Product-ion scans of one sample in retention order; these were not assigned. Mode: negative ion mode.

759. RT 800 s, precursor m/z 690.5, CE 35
strong (>30%): 544.7 644.8 647.2 667.2 668.0 672.8
medium (5-30%): 475.6 576.5 636.7 645.7 654.3 681.8

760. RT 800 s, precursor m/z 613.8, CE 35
strong (>30%): 481.8 484.7 518.0 525.2 568.0 587.7 590.3 595.7 614.2
medium (5-30%): 467.0 568.7

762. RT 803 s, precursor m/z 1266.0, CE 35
strong (>30%): 1106.0
medium (5-30%): 924.5 1128.8 1266.0

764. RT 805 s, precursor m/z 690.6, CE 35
strong (>30%): 643.7 644.7 646.3 668.3 681.2
medium (5-30%): 346.9 476.7 507.7 606.7 660.3 667.2 671.7

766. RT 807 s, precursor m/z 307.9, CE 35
strong (>30%): 263.9
medium (5-30%): 262.0 289.9
weak (<5%): 218.0 261.3

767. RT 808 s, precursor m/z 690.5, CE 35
strong (>30%): 227.4 587.2 600.0 603.0 643.6 644.9 645.8 654.1 656.4 668.6 672.6
medium (5-30%): 543.8 558.4 601.0 602.2 635.0 638.6 663.1

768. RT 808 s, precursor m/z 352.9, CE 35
strong (>30%): 262.9 265.0 308.9
medium (5-30%): 190.8 307.1 334.9
weak (<5%): 218.9 223.3 306.2 352.9

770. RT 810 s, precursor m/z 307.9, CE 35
strong (>30%): 263.9
weak (<5%): 235.9 261.2 262.1 290.0

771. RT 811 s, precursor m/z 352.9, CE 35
strong (>30%): 262.9 308.9
medium (5-30%): 190.9 264.9 306.8
weak (<5%): 218.8 323.0 334.6

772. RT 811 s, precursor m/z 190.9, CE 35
strong (>30%): 146.9
weak (<5%): 172.9

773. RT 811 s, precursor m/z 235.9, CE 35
strong (>30%): 145.9 191.9 220.9
medium (5-30%): 147.9
weak (<5%): 172.2 174.1 190.0 205.7 217.8

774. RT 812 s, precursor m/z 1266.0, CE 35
strong (>30%): 625.4 1106.0
medium (5-30%): 405.0

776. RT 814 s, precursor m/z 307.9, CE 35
strong (>30%): 290.1

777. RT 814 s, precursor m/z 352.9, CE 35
strong (>30%): 262.8 265.0
medium (5-30%): 191.0 218.8 308.9
weak (<5%): 306.9 316.1 335.0

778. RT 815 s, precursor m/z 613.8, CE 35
strong (>30%): 525.7 544.5 567.7 569.2 590.6
medium (5-30%): 265.1 468.0 470.0 486.3 487.2 507.9 523.3 524.0 542.4 556.6 574.0 596.4 605.7

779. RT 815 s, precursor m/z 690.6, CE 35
strong (>30%): 599.8 618.8 628.3 644.3 645.0 667.7 669.0 672.8 681.3
medium (5-30%): 580.5 602.7 637.8 646.5

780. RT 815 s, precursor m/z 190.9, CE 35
strong (>30%): 146.8
weak (<5%): 144.9

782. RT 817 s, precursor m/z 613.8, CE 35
strong (>30%): 481.8 525.5 567.7 569.5 570.3 572.9 590.2 590.9 605.0
medium (5-30%): 466.9 467.8 524.1 529.8 539.8 565.7 587.6 595.2 598.7

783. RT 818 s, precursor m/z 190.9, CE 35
strong (>30%): 146.8

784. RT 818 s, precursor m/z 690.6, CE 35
strong (>30%): 600.8 644.8 646.5 667.0 680.5
medium (5-30%): 293.3 497.9 544.0 584.8 603.0 618.8 625.8 636.4 643.7 645.6 653.9 661.1 690.8

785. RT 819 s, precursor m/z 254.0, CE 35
strong (>30%): 207.1 208.0 210.0 235.8
medium (5-30%): 179.9 217.7 224.0
weak (<5%): 126.9

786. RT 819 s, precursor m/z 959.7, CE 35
strong (>30%): 871.3 913.5
medium (5-30%): 869.4 884.1 935.6

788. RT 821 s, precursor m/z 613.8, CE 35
strong (>30%): 479.8 566.9 567.7 569.9 570.7 588.9 595.8 597.8
medium (5-30%): 467.8 585.7

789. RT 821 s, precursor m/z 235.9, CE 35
strong (>30%): 145.9 191.9 220.9
medium (5-30%): 148.0
weak (<5%): 154.0

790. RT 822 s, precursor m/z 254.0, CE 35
strong (>30%): 207.1 208.0 236.0
medium (5-30%): 209.1 209.9 217.8 233.2 239.0
weak (<5%): 170.0 190.1 223.8 226.0

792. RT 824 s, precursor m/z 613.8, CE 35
strong (>30%): 481.9 525.5 539.4 562.0 567.6 569.3 582.9 604.1
medium (5-30%): 435.9 523.8 590.1 595.8 604.8

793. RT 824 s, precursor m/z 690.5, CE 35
strong (>30%): 599.8 602.3 629.9 643.8 644.5 646.4 648.6 666.3 667.2 671.5 680.0 681.6 690.6
medium (5-30%): 543.9 557.2 558.0 645.1 674.4

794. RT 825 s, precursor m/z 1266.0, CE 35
strong (>30%): 1006.0 1106.0
medium (5-30%): 557.4 906.1 1059.3 1177.6 1266.0

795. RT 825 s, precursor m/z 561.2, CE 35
strong (>30%): 473.0 490.3 515.1 515.9 538.9
medium (5-30%): 456.8 471.1 472.0 473.8 488.0 491.6 492.8 494.0 502.9 512.9 517.0 537.9 551.9

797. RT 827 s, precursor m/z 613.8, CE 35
strong (>30%): 525.8 567.8 569.3 570.5 578.3 590.1 604.2
medium (5-30%): 446.3 459.7 488.0 523.7 539.8 541.3 585.7 586.9 591.3 592.3 595.5

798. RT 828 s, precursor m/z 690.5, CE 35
strong (>30%): 616.8 620.4 622.1 644.7 658.4
medium (5-30%): 556.7 601.5 606.7 643.6 657.6 661.8 667.4 672.0

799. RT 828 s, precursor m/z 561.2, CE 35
strong (>30%): 415.0 473.8 516.0 517.4 526.9 528.8 537.9 542.9 552.7
medium (5-30%): 267.0 371.2 428.6 472.9 514.7 516.8 525.2 530.3 551.9

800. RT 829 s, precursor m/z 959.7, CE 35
strong (>30%): 400.7 913.2

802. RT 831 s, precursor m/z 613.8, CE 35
strong (>30%): 481.8 567.8 590.5 591.4 592.4 598.6 604.6 605.3
medium (5-30%): 524.9 526.6 551.6 567.0 569.9 583.3 601.4

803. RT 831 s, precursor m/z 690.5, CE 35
strong (>30%): 646.7 668.2
medium (5-30%): 601.9 633.8 653.8 666.7

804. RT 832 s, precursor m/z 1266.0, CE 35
strong (>30%): 1105.9

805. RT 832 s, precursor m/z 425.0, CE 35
strong (>30%): 362.5 379.1 380.9
medium (5-30%): 337.1 350.8 357.1 368.7 369.8 389.1 402.7 407.9 414.6 424.9
weak (<5%): 257.0 276.5

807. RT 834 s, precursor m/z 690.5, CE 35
strong (>30%): 644.9 645.7 671.8 672.7
medium (5-30%): 600.0 643.6 646.5 667.0
weak (<5%): 618.6

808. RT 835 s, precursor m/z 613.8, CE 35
strong (>30%): 524.0 525.8 567.5 568.5 582.9 590.7 595.8
medium (5-30%): 305.7 330.2 520.1 545.0 551.6 558.7 569.3 578.7 584.4 585.8 604.7

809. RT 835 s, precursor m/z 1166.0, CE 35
strong (>30%): 1006.0 1110.2
medium (5-30%): 906.2 1013.9 1147.3

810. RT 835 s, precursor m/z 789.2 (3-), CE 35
strong (>30%): 776.7 1995.0 1996.5
medium (5-30%): 742.9 1855.5 1905.0 1909.8 1910.7 1919.9 1922.8 1960.9 1962.5 1963.8 1966.9 1967.5 1968.6 1979.9 1995.9

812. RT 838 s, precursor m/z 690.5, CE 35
strong (>30%): 571.5 616.8 633.8 635.2 645.7 647.4 656.7 672.9
medium (5-30%): 209.2 399.2 477.0 580.7 618.8 644.4 656.0 666.7 671.9 681.9

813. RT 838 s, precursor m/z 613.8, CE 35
strong (>30%): 595.4 613.7

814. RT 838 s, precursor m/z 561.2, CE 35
strong (>30%): 515.1 539.1 542.9 543.7 551.7
medium (5-30%): 395.0 428.8 469.1 473.9 494.0 497.2 498.9 503.8 525.5 538.1 553.2
weak (<5%): 539.8

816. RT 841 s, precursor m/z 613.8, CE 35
strong (>30%): 526.0 568.1 595.9 603.4
medium (5-30%): 287.1 466.7 479.8 498.3 567.4 581.7 591.2 604.6

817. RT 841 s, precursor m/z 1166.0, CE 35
strong (>30%): 1006.0
medium (5-30%): 786.7 1119.3 1131.3 1134.7
weak (<5%): 1137.6

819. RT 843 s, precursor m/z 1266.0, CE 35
strong (>30%): 1106.1 1219.5

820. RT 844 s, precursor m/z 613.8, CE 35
strong (>30%): 560.4 569.0 590.3 595.8
medium (5-30%): 542.8 551.8 561.5 568.1 577.9 581.5 590.9 594.1 605.6

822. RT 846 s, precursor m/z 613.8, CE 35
strong (>30%): 548.0 557.4 558.3 561.9 567.9 570.8 581.2 590.3 593.7 595.3 613.7
medium (5-30%): 596.0 596.7

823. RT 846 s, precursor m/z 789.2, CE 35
strong (>30%): 709.9 752.2 758.4 771.4

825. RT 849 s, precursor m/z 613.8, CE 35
strong (>30%): 504.0 522.0 570.8 581.4 591.1 596.1
medium (5-30%): 323.9 375.9 590.3 591.8 594.7

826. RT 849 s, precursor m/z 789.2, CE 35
strong (>30%): 735.9 744.3 748.0 767.0 770.6
medium (5-30%): 543.0 715.2 726.4 771.9

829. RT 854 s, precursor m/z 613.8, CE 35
strong (>30%): 522.9 539.1 567.1 582.3 586.0 595.9 604.6 605.2
medium (5-30%): 185.7 523.9 525.9 551.0 551.6 568.0 569.6 577.7 582.9

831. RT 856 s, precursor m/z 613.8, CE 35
strong (>30%): 525.9 552.0 564.3 567.8 569.3 575.0 590.8 591.5
medium (5-30%): 458.7 523.7 541.7 543.1 568.5 595.8

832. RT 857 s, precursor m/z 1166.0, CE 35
strong (>30%): 1006.2
medium (5-30%): 1047.8 1144.3

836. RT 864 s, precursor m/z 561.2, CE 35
strong (>30%): 551.9
medium (5-30%): 287.0 415.0 480.5 498.8 503.9 515.0 515.9 532.5 537.9 538.7 542.6 543.2 560.8
weak (<5%): 279.9 442.2 497.0 549.5

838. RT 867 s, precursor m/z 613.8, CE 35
strong (>30%): 484.4 541.0 595.6
medium (5-30%): 467.9 525.8 570.4 584.4 589.7 596.9 603.5

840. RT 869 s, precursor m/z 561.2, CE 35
strong (>30%): 505.9 514.9 537.9 542.7 543.8 560.9
medium (5-30%): 286.0 317.2 325.8 412.8 415.1 465.1 473.9 477.9 515.6 524.6 527.2 552.6

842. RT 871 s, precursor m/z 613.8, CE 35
strong (>30%): 570.2 595.8
medium (5-30%): 503.5 582.0

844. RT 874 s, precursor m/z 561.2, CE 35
strong (>30%): 275.9 490.1 492.7 514.8 516.1 532.8 537.9 538.5 542.8 552.7 560.9
medium (5-30%): 457.1 494.7 515.4 546.8
weak (<5%): 464.8

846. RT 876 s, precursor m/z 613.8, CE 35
strong (>30%): 526.2 546.2 556.8 569.5 577.9 581.4 591.2 595.4
medium (5-30%): 542.7 558.4 567.0 568.3 593.0

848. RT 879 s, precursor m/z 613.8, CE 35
strong (>30%): 525.5 567.2 590.7 595.3 605.0 613.8
medium (5-30%): 470.3 567.9 570.9 581.5 603.5 604.3

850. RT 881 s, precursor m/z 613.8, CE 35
strong (>30%): 524.1 527.0 545.8 567.5 581.4 590.8 594.3 596.0
medium (5-30%): 508.5

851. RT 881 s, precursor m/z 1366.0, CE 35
strong (>30%): 713.3 1042.4

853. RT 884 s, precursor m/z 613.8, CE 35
strong (>30%): 525.9 577.8 581.8 595.7 600.0 604.8
medium (5-30%): 309.2 518.0 542.0 557.0 582.4
weak (<5%): 557.9

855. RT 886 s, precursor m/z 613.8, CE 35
strong (>30%): 567.9 582.9 595.7
medium (5-30%): 525.6 549.4 550.5 568.6 579.5 604.0 605.4

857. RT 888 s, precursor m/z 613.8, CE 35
strong (>30%): 525.9 540.7 553.9 558.1 567.0 567.8 576.4 593.4 605.1
medium (5-30%): 396.3 506.5 542.0 569.0 570.9 577.9 596.0

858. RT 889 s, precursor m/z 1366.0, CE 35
strong (>30%): 587.5 1206.2

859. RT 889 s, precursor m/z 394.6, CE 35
strong (>30%): 305.8 349.0 351.0 375.9 376.9
medium (5-30%): 318.8 346.0 350.1

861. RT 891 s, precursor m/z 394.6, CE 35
strong (>30%): 263.0 305.7 306.8 326.8 349.2 371.7 377.0
medium (5-30%): 303.2 324.9 347.8 368.6 386.0

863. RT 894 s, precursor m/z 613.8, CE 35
strong (>30%): 518.8 567.5 591.1 595.4
medium (5-30%): 377.3 526.0 568.4 570.6 585.2 591.7 598.4 604.4

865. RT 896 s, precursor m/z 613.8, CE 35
strong (>30%): 526.9 561.3 567.5 581.4 586.0 594.8 605.3
medium (5-30%): 584.0 590.3 595.9

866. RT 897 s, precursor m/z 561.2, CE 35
strong (>30%): 508.8 514.8 532.2 540.3 543.0 544.1
medium (5-30%): 287.2 449.1 463.0 515.9 517.8 528.9 537.3 538.1 538.7

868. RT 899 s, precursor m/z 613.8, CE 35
strong (>30%): 356.4 524.0 525.9 546.0 564.5 568.1 569.6 591.4
medium (5-30%): 471.9 539.7 581.3 590.4 594.9 595.8 611.6

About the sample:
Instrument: LTQ-FT (Thermo Fisher Scientific)
Sample: blank injection
Study: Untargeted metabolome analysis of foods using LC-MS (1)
